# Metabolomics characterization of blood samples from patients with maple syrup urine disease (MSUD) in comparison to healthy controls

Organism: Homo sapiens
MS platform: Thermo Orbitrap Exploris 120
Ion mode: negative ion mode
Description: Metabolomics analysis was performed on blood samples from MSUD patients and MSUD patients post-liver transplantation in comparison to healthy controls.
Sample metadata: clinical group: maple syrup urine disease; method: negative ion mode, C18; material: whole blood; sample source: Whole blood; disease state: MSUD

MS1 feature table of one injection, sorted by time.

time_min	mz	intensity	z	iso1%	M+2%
2.06	360.2451	9.0e4	-	-	-
2.06	316.9789	8.8e4	-	-	-
2.06	297.0473	8.4e4	-	-	-
2.06	388.1666	5.6e4	-	-	-
2.06	164.0420	5.2e4	-	-	-
2.06	217.0504	5.2e4	-	-	-
2.06	317.2123	1.5e5	-	-	-
2.06	339.2347	5.4e4	-	-	-
2.07	165.0384	9.5e4	-	-	-
2.07	476.2270	4.7e4	-	-	-
2.07	219.0274	2.9e5	-	-	-
2.07	453.1390	8.3e4	-	-	-
2.07	451.0866	7.4e4	-	-	-
2.08	190.8593	6.3e5	-	-	-
2.08	397.0783	3.1e5	1	22	-
2.08	463.1661	2.1e5	-	-	-
2.08	401.3021	2.1e5	1	31	-
2.08	197.1547	1.7e5	-	-	-
2.08	608.2066	1.1e5	-	-	-
2.08	449.1504	9.3e4	-	-	-
2.08	465.1630	6.7e4	-	-	-
2.08	325.2386	6.2e4	-	-	-
2.08	239.1653	5.2e4	-	-	-
2.08	271.2374	5.2e4	-	-	-
2.08	393.2937	5.2e4	-	-	-
2.08	431.3168	5.2e4	-	-	-
2.08	270.9355	4.9e4	-	-	-
2.08	583.1860	4.7e4	-	-	-
2.08	301.2386	4.6e4	-	-	-
2.08	677.1623	1.5e5	1	42	-
2.08	365.0731	1.4e5	-	-	-
2.08	327.1637	1.1e5	-	-	-
2.08	339.2540	1.0e5	-	-	-
2.08	267.1966	9.2e4	-	-	-
2.08	220.8730	8.6e4	-	-	-
2.08	327.2542	7.3e4	-	-	-
2.08	576.2015	5.5e4	-	-	-
2.08	520.1998	5.4e4	-	-	-
2.09	350.1255	1.2e5	-	-	-
2.09	645.1574	1.1e5	-	-	-
2.09	455.1526	6.9e4	-	-	-
2.09	474.1127	6.6e4	-	-	-
2.09	176.0591	6.2e4	-	-	-
2.09	450.1774	5.2e4	-	-	-
2.09	312.8228	5.2e4	-	-	-
2.09	117.0206	5.0e4	-	-	-
2.09	293.2123	5.2e5	1	18	-
2.09	192.8563	4.2e5	-	-	-
2.09	449.2547	2.7e5	-	-	-
2.09	217.0347	1.9e5	-	-	-
2.09	295.1586	1.4e5	-	-	-
2.09	218.8772	1.1e5	-	-	-
2.09	173.8824	1.1e5	-	-	-
2.09	475.1993	7.7e4	-	-	-
2.09	194.8534	7.6e4	-	-	-
2.09	345.2436	6.2e4	-	-	-
2.09	343.2278	5.3e4	-	-	-
2.09	243.9581	4.9e4	-	-	-
2.09	247.1703	4.8e4	-	-	-
2.10	185.1547	1.3e5	-	-	-
2.10	487.1577	1.2e5	-	-	-
2.10	494.2889	9.2e4	-	-	-
2.10	429.3011	8.2e4	-	-	-
2.10	307.1587	7.0e4	-	-	-
2.10	473.1151	6.7e4	-	-	-
2.10	329.2507	5.0e4	-	-	-
2.10	204.0855	4.9e4	-	-	-
2.10	382.1307	1.9e5	1	22	-
2.10	285.2436	1.7e5	-	-	-
2.10	516.2734	9.4e4	-	-	-
2.10	233.1547	2.7e5	-	-	-
2.10	365.1404	9.5e4	-	-	-
2.10	611.0369	7.9e4	-	-	-
2.10	234.1581	7.9e4	-	-	-
2.10	673.4814	7.1e4	-	-	-
2.10	211.9292	6.3e4	-	-	-
2.10	831.5949	6.2e4	-	-	-
2.11	243.1966	3.6e5	1	14	-
2.11	218.0311	3.4e5	-	-	-
2.11	319.2280	2.8e5	1	29	-
2.11	309.1531	2.3e5	1	20	-
2.11	725.5321	5.8e4	-	-	-
2.11	115.0208	4.6e4	-	-	-
2.11	103.0245	1.6e5	-	-	-
2.12	144.8664	1.4e5	-	-	-
2.12	165.8373	1.1e5	-	-	-
2.12	339.1849	1.0e5	-	-	-
2.12	748.5293	7.7e4	-	-	-
2.12	191.0712	5.5e4	-	-	-
2.12	311.9815	5.1e4	-	-	-
2.12	631.3110	5.0e4	-	-	-
2.12	187.0975	4.9e4	-	-	-
2.12	89.0244	6.3e5	-	-	-
2.12	216.8804	4.8e5	-	-	-
2.12	171.8853	2.9e5	-	-	-
2.12	761.5815	2.6e5	1	47	-
2.12	223.1704	1.6e5	-	-	-
2.12	218.8759	1.4e5	-	-	-
2.12	250.1449	1.4e5	-	-	-
2.12	163.8403	1.2e5	-	-	-
